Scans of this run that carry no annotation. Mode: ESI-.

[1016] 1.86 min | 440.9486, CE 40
176.9297 4, 201.0719 33, 202.0788 100, 203.0872 93

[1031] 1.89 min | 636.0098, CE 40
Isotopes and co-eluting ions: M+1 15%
61.9884 5, 201.0486 3, 201.0713 32, 202.0788 91, 203.0871 100

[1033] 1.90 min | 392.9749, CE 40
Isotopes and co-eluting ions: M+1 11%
61.9886 5, 146.9664 5, 201.0714 27, 202.0788 100, 203.0870 94

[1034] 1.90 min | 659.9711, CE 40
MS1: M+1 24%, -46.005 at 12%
61.9886 5, 201.0717 37, 202.0788 88, 203.0872 100

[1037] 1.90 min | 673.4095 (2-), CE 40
166.0545 15, 201.0717 36, 202.0788 85, 203.0871 100

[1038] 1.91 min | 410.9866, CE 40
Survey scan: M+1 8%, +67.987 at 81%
59.0140 4, 201.0719 37, 202.0788 90, 202.9773 3, 203.0870 100, 246.9820 5

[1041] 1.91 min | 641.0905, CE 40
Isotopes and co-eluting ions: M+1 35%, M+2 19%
61.9884 4, 146.9664 4, 201.0718 36, 202.0788 87, 203.0871 100

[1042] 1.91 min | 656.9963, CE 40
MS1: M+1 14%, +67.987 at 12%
61.9887 4, 201.0711 39, 202.0788 100, 203.0870 96, 246.9833 3

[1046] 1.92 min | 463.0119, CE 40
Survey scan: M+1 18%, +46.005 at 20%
59.0140 6, 201.0718 37, 202.0788 93, 202.9775 5, 203.0871 100, 217.0032 9

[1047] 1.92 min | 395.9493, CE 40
61.9885 3, 201.0719 34, 202.0788 100, 203.0870 96

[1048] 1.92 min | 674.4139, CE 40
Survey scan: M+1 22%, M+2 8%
166.0543 9, 201.0716 37, 202.0788 100, 203.0873 93

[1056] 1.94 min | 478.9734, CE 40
201.0720 34, 202.0788 100, 203.0525 3, 203.0872 96, 424.8176 4

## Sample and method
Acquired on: Thermo Orbitrap Exploris 120
Sample: run type: pooled QC; method: QC scan range m/z 390-1050; chromatography: HILIC; Atlantis Premier BEH Z-HILIC Column (2.1 × 100 mm, 1.7 μm); material: Colon
Dataset: Untargeted metabolomics of the colon tissues from TIGARf/f mice and TIGARf/fVil1-Cre mice
